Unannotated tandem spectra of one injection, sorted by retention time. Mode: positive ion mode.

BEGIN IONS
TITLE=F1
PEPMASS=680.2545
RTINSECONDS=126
243.096 4
337.102 52
338.107 10
365.134 100
366.138 21
367.137 4
END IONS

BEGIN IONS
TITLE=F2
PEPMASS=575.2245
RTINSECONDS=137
233.081 7
247.961 6
261.108 54
262.103 8
263.119 5
323.032 5
337.104 100
338.105 27
359.052 5
365.133 76
366.130 16
366.167 5
367.091 6
399.039 6
405.049 6
418.089 5
432.231 5
465.984 6
470.058 8
470.481 6
549.022 5
END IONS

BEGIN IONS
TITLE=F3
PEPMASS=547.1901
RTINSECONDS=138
232.930 4
233.072 11
246.002 3
321.950 3
325.897 3
337.103 100
338.109 26
339.117 7
457.990 3
END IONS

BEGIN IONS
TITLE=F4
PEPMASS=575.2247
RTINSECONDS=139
105.030 4
163.071 5
183.094 6
233.117 5
256.943 4
260.094 5
261.109 28
312.902 7
333.985 4
337.057 5
337.101 100
338.107 25
351.983 5
352.999 5
365.137 85
366.145 14
367.133 4
393.084 4
399.118 5
404.924 6
418.715 7
435.086 4
468.999 5
482.913 5
514.949 4
516.305 4
END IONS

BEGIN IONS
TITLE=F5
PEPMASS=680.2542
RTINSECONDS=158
337.103 45
338.109 11
365.134 100
366.138 25
367.142 5
END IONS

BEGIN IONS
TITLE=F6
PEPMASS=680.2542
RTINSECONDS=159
337.103 52
338.106 11
339.114 3
365.133 100
366.140 23
367.140 3
END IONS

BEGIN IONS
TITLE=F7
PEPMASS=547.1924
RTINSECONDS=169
233.077 15
337.101 100
338.106 20
END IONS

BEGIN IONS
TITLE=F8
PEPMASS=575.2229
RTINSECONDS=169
151.036 3
213.081 4
233.077 9
234.073 4
243.094 6
244.098 4
261.106 32
265.140 5
289.943 4
299.091 3
309.159 3
337.102 74
338.105 12
338.349 4
339.097 4
354.989 4
365.132 100
365.191 5
366.142 29
367.143 4
408.153 4
411.040 4
413.045 4
417.090 4
482.943 3
END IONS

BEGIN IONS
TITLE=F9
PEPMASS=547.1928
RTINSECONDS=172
233.076 13
337.102 100
338.107 21
339.106 5
END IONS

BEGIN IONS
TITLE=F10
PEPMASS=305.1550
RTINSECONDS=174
97.975 9
102.967 7
105.040 9
105.065 10
107.045 8
108.039 6
130.047 9
153.018 15
158.064 5
161.019 11
163.033 7
165.036 6
165.988 7
181.063 6
182.065 6
183.099 7
186.031 5
189.043 6
194.947 6
200.047 6
203.028 8
216.022 9
244.057 7
265.004 5
285.181 8
298.975 5
305.155 100
END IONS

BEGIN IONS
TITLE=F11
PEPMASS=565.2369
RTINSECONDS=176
85.029 6
139.033 9
142.999 7
225.098 7
228.966 7
243.091 6
251.121 100
252.129 18
253.104 7
253.138 9
257.025 7
267.056 8
285.031 7
289.155 6
298.033 7
315.166 7
331.055 7
337.102 29
338.106 7
347.042 7
365.128 17
372.075 6
385.073 6
406.984 7
443.068 8
479.076 10
517.110 7
549.123 7
END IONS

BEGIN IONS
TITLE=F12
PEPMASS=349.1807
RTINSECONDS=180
96.036 3
101.058 3
106.058 5
110.033 5
111.039 3
113.998 4
125.055 25
126.057 7
139.033 12
143.061 4
146.057 4
148.069 3
149.053 4
151.027 4
152.059 4
153.051 83
154.058 48
155.031 6
155.067 12
160.076 3
169.046 5
170.053 7
185.079 64
186.080 7
193.022 4
215.013 3
239.073 3
349.181 100
END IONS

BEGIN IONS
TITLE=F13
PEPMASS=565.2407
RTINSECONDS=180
139.038 5
169.025 4
202.867 4
203.032 4
244.063 3
245.013 3
247.104 3
249.097 4
251.122 100
252.080 5
252.127 8
253.131 5
257.044 3
313.060 5
320.076 3
328.082 7
337.105 29
338.105 6
339.250 3
349.062 4
365.133 27
366.134 9
377.053 3
381.139 3
517.126 5
END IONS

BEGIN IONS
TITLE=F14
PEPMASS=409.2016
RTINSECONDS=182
95.047 6
105.029 16
109.075 6
115.072 9
130.969 7
135.075 7
136.064 8
181.055 7
185.078 9
191.093 6
212.914 7
215.025 6
223.092 9
233.066 7
239.122 8
260.101 7
271.004 6
277.093 9
279.031 6
285.022 6
290.070 9
309.117 6
311.090 6
313.215 7
366.059 8
391.191 100
392.191 18
409.200 70
END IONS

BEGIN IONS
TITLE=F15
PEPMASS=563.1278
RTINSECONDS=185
161.010 3
195.108 3
219.025 3
249.115 4
251.123 100
252.125 12
253.103 3
255.161 3
262.104 4
285.019 3
299.120 5
333.297 3
337.100 29
357.997 5
365.129 13
374.134 4
387.133 3
403.074 3
403.096 4
407.080 3
535.134 5
561.204 4
END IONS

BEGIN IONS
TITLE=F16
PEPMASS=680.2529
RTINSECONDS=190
337.102 49
338.105 8
365.133 100
366.137 23
367.144 3
END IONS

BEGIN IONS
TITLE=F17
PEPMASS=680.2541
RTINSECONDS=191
337.102 49
338.106 11
365.133 100
366.138 26
367.136 3
END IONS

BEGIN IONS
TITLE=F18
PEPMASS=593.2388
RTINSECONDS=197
123.042 7
207.095 7
207.137 7
251.120 11
257.104 8
268.983 7
277.104 7
278.194 7
283.144 12
285.133 11
308.882 6
315.051 8
331.104 7
337.102 22
338.105 25
345.060 7
345.994 7
349.113 26
365.134 22
366.129 15
435.072 7
447.181 15
448.175 7
474.194 7
496.272 8
525.286 7
591.185 8
593.239 100
END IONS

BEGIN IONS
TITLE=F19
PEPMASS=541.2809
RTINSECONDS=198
105.032 13
185.048 10
225.113 11
233.068 9
235.090 8
239.126 8
257.058 9
261.112 8
279.081 9
283.155 9
295.040 8
316.082 8
333.073 8
337.111 25
338.110 17
367.076 8
379.122 9
399.102 8
403.067 8
454.204 9
479.187 9
481.266 8
497.220 14
523.272 58
524.268 9
539.185 12
539.261 10
541.284 100
END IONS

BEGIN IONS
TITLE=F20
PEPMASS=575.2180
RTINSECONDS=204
105.021 4
149.057 8
167.070 5
173.125 6
187.058 4
207.063 6
207.102 4
232.064 6
233.074 10
239.026 4
261.109 30
262.111 5
263.126 5
265.134 5
290.094 5
311.057 5
327.147 5
337.100 100
337.980 5
338.107 11
365.135 67
366.140 23
377.052 5
377.690 5
387.136 4
391.112 5
421.094 4
511.018 6
END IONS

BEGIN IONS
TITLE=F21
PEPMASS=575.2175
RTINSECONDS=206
133.082 5
149.057 5
152.110 6
163.075 7
181.054 6
217.047 6
233.078 9
241.037 5
243.096 5
249.109 12
257.104 5
261.109 35
262.115 5
265.089 5
265.140 13
277.067 5
295.094 5
299.840 5
319.092 5
337.102 75
338.106 23
357.130 5
357.236 5
365.136 100
366.135 11
367.140 6
406.183 5
575.210 24
END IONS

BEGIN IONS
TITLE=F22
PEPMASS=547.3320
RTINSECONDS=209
103.037 3
133.084 4
233.074 16
337.102 100
338.111 13
339.108 3
339.182 3
END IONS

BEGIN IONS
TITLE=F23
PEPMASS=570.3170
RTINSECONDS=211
123.042 9
131.085 9
132.088 10
149.057 11
159.079 9
181.046 21
186.987 10
187.072 10
195.065 12
219.096 31
233.064 13
249.110 100
250.108 10
251.126 14
253.135 15
267.130 13
267.151 14
283.152 12
309.167 9
317.044 12
325.207 10
334.034 12
337.106 15
365.121 10
383.082 9
435.137 10
496.287 10
570.321 80
END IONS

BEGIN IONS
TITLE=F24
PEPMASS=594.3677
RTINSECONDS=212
88.043 9
123.037 10
133.082 12
134.085 14
175.107 8
181.050 13
197.075 8
217.117 8
235.130 12
238.094 8
251.125 14
279.124 13
281.132 10
283.150 15
306.090 9
307.138 8
337.062 9
337.103 100
353.151 10
363.135 9
365.140 28
366.137 19
369.108 9
377.109 8
417.218 8
501.186 9
509.213 9
572.958 8
END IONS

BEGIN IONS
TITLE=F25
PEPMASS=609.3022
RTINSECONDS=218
267.155 100
268.158 11
293.139 7
337.101 11
365.135 21
366.138 6
END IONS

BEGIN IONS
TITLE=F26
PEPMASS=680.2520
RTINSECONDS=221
337.102 55
338.104 12
365.134 100
366.138 20
367.142 3
END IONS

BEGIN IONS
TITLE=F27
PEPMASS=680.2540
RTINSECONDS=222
337.103 51
338.106 9
365.134 100
366.138 22
367.134 5
END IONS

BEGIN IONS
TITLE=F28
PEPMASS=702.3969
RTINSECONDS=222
123.078 7
137.054 6
144.085 8
163.072 36
181.045 11
241.145 6
271.149 6
277.083 6
293.214 6
319.028 6
325.089 12
327.061 9
328.140 7
343.119 7
359.182 6
365.135 16
365.999 7
386.128 6
387.170 6
433.098 6
438.964 6
445.225 10
459.138 8
480.174 6
499.301 6
652.849 8
699.373 12
702.397 100
END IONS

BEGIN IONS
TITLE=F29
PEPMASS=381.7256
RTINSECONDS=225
89.058 62
97.108 28
103.048 34
123.074 29
133.083 100
137.055 30
149.054 77
167.066 56
170.077 29
173.117 27
174.073 36
177.105 30
179.000 27
189.105 30
215.016 51
218.017 28
221.136 56
223.075 30
224.061 29
233.066 40
239.150 32
240.078 77
240.144 38
245.027 32
251.075 32
327.079 38
365.149 33
372.055 32
END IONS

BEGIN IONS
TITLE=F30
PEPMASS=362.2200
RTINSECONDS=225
91.048 4
105.029 71
106.032 4
119.081 4
133.063 4
133.082 5
137.057 18
138.057 4
139.071 3
163.072 100
164.075 13
185.116 4
201.121 4
210.072 4
215.019 5
225.139 3
231.106 4
243.109 5
245.136 5
249.134 4
258.108 4
283.020 3
283.073 3
303.062 3
314.146 3
319.105 5
END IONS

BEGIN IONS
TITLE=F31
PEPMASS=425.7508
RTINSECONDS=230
89.053 46
105.030 33
130.998 16
133.082 78
133.116 15
135.100 15
167.068 24
168.071 19
176.033 18
177.110 100
180.990 52
221.134 44
222.138 19
225.143 26
230.101 18
243.102 15
255.007 15
259.049 18
261.128 22
282.092 18
283.176 17
284.179 25
342.138 16
351.205 18
362.154 18
419.309 16
423.055 17
424.224 16
END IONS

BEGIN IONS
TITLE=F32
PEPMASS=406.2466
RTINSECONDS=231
87.040 7
89.054 11
147.038 7
149.058 16
164.072 7
167.068 14
173.069 9
180.096 7
181.043 9
190.092 7
196.192 7
201.081 7
209.078 11
221.114 8
225.972 7
234.073 11
249.046 9
250.942 7
255.066 9
256.086 7
257.053 8
272.148 100
273.156 42
293.117 13
296.101 8
311.098 7
339.041 9
354.095 7
END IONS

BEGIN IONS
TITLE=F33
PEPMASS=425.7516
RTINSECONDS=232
67.935 16
102.064 17
133.083 36
134.085 23
152.996 32
159.097 17
163.078 19
163.122 16
167.067 29
177.110 100
180.988 18
221.139 29
233.074 16
233.109 21
240.111 17
249.109 19
253.068 21
283.172 25
289.054 16
303.084 24
319.091 20
331.061 19
339.124 20
371.069 17
381.194 20
394.040 17
399.109 20
403.202 22
END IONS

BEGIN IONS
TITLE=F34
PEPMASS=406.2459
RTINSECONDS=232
107.082 7
133.081 5
137.067 5
157.042 7
181.040 7
187.067 6
193.089 6
205.069 6
223.093 7
225.152 8
233.087 6
234.082 5
235.038 7
257.121 5
272.148 100
273.154 23
274.159 9
283.016 7
287.200 6
289.034 6
305.071 7
309.061 5
310.166 5
321.094 8
337.101 10
363.094 5
380.193 5
404.194 6
END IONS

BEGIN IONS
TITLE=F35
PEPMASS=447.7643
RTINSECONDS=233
89.053 33
133.080 74
144.069 12
155.071 11
155.095 27
166.083 23
177.111 100
188.100 12
210.111 12
221.136 31
233.071 20
235.126 14
239.122 29
240.103 14
253.051 13
261.108 16
263.085 38
263.123 23
276.091 12
279.211 12
283.171 15
315.091 15
320.034 19
349.180 13
375.196 14
389.166 15
425.721 19
430.186 13
END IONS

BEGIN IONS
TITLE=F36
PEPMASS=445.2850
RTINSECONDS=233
89.056 72
124.079 14
133.082 100
144.072 17
155.097 17
177.111 65
178.109 10
188.101 9
218.095 10
221.139 31
232.127 11
233.076 18
238.047 11
240.151 16
259.079 9
261.104 16
263.079 32
265.169 13
326.129 12
331.173 12
391.167 10
407.142 10
416.991 10
425.220 14
428.257 10
435.216 11
443.236 18
445.281 10
END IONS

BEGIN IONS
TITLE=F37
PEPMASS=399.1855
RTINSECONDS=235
155.051 6
173.061 4
191.073 11
193.068 18
195.064 4
203.108 5
209.075 5
211.089 92
212.083 12
213.078 7
229.089 100
230.093 18
231.087 8
232.085 4
245.070 7
247.100 82
248.103 25
249.098 9
263.080 3
281.093 4
337.181 3
381.173 15
382.177 6
383.170 5
399.183 26
END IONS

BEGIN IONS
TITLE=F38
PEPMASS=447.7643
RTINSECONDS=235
89.054 72
107.045 30
133.082 92
144.071 38
177.105 54
183.142 23
185.043 55
190.133 21
208.068 21
220.035 34
237.105 25
251.108 25
259.086 78
261.104 98
262.114 30
263.077 52
263.123 23
268.093 100
277.047 31
280.110 31
285.054 22
297.036 21
309.113 23
343.175 28
353.650 29
400.190 25
415.151 29
445.241 49
END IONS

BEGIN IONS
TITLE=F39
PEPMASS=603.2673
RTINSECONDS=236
163.075 23
181.121 9
203.036 9
204.066 8
229.044 9
245.063 17
259.090 8
261.112 13
263.075 36
268.099 8
281.089 10
283.153 9
289.102 8
291.122 14
291.153 8
293.128 10
311.047 8
320.089 8
323.185 13
337.101 21
343.049 9
362.115 8
365.133 100
365.330 8
366.127 10
415.163 47
416.166 23
431.132 10
END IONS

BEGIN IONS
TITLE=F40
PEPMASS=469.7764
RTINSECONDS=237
87.043 20
89.054 17
127.034 31
133.080 100
144.075 24
177.112 41
185.077 24
189.000 17
189.084 23
215.122 19
221.129 22
239.146 47
249.096 24
251.076 17
259.090 23
261.111 76
263.086 20
263.122 20
283.167 58
331.180 19
331.224 19
349.178 22
351.061 18
355.059 17
437.157 19
450.765 18
467.221 41
467.258 18
END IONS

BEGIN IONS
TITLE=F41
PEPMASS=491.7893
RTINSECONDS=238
87.039 7
89.056 45
131.068 7
133.082 100
144.073 12
145.087 6
164.105 6
166.088 16
175.093 13
177.109 69
178.110 7
181.049 5
188.100 11
221.133 17
233.070 7
261.108 10
265.159 11
279.087 5
281.142 7
283.177 27
284.173 7
301.093 14
309.187 6
310.184 6
327.193 8
337.103 12
353.214 7
475.105 7
END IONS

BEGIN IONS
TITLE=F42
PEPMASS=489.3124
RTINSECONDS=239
89.053 40
124.076 25
133.084 100
161.111 12
166.089 13
175.025 14
177.111 77
181.119 12
188.101 21
195.116 15
199.088 14
199.133 14
217.102 23
221.141 55
223.092 13
233.075 81
239.142 21
263.140 13
265.163 12
277.104 18
281.133 15
283.170 41
287.155 17
301.090 16
307.148 13
309.185 19
320.188 13
332.122 12
END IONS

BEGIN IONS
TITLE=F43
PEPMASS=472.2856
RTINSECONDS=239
89.055 10
133.082 31
149.057 4
177.108 10
181.046 7
221.136 7
233.075 29
234.081 6
234.115 4
245.079 4
246.154 4
249.122 4
261.107 100
262.110 21
263.125 40
264.125 9
265.111 4
265.142 5
266.142 5
268.092 7
285.112 5
287.111 4
301.092 4
302.111 5
364.127 5
379.111 4
469.239 5
470.238 4
END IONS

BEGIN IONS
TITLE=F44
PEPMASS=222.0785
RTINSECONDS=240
105.030 47
106.032 3
121.031 6
145.010 5
147.048 8
149.060 11
163.022 7
165.061 4
173.016 3
181.031 17
182.033 5
183.029 8
199.042 100
200.042 20
201.038 16
207.051 6
208.044 6
END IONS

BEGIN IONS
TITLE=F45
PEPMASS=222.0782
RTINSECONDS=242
77.034 6
105.030 67
106.034 3
147.045 6
149.055 13
163.020 11
164.019 4
181.031 18
182.031 6
183.027 4
189.036 5
199.041 100
200.044 16
201.038 14
207.045 12
END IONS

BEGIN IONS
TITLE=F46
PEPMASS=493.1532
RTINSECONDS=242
133.062 8
181.046 73
182.048 7
185.076 21
191.103 5
215.040 7
224.049 11
249.041 11
267.052 23
280.072 5
281.069 12
281.134 5
283.077 8
285.019 8
285.061 49
287.066 6
296.071 9
297.144 6
299.081 5
303.029 29
309.061 7
321.061 7
388.108 100
389.110 15
403.090 9
447.094 5
459.127 7
465.105 6
END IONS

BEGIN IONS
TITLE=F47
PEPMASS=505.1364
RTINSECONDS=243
160.986 17
163.022 4
178.998 18
181.046 5
197.010 25
215.020 90
216.023 8
233.029 6
233.074 3
249.041 20
249.148 3
250.044 6
259.046 4
267.051 54
268.056 7
285.062 100
286.067 8
293.131 9
294.045 4
295.047 54
295.149 23
296.047 8
297.050 4
297.159 4
313.056 48
314.059 5
316.031 8
END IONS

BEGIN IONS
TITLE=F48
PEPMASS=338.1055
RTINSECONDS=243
105.029 50
106.031 27
145.013 7
149.054 10
150.060 5
160.987 20
161.990 7
163.024 11
164.028 5
164.979 6
178.999 25
179.998 6
181.035 24
197.009 40
198.013 10
199.043 10
201.002 7
207.051 9
215.020 100
216.023 17
217.017 9
219.012 11
233.031 9
249.040 16
267.050 14
268.052 9
285.062 25
286.065 8
END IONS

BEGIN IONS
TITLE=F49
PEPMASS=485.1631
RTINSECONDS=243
121.028 10
127.069 10
149.056 22
170.054 26
181.045 100
183.058 10
185.078 35
225.061 10
226.055 10
233.079 28
251.073 18
253.073 13
267.050 12
269.085 50
271.082 10
273.089 16
275.123 28
277.101 20
277.138 30
279.066 50
279.150 15
293.086 29
305.086 11
347.090 11
383.106 14
388.120 13
431.114 15
446.132 10
END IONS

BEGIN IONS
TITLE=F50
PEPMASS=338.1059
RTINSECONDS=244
100.990 7
105.029 78
106.033 29
149.056 13
150.059 17
160.989 19
163.025 13
165.079 7
166.080 8
178.998 46
179.997 10
181.033 18
183.040 8
189.036 10
197.006 49
199.042 22
202.011 12
207.045 7
215.022 100
216.023 23
217.018 11
220.012 7
225.055 12
232.062 8
233.027 9
251.073 13
267.046 22
285.058 10
END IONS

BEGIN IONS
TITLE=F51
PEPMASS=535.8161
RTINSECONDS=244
89.058 25
102.065 7
105.030 7
133.082 100
134.086 21
155.096 7
166.086 12
175.095 9
177.109 39
178.112 13
199.128 12
221.133 12
233.073 34
283.027 8
283.174 10
323.115 7
323.144 11
324.143 12
325.115 7
325.162 18
325.194 45
326.200 9
327.116 12
374.097 8
421.149 7
459.114 8
479.263 9
523.271 9
END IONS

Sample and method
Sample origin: Homo sapiens
Mass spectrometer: maXis
Study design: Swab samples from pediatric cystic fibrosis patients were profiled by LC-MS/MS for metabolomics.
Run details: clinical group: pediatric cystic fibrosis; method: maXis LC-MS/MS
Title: Pediatric CF samples
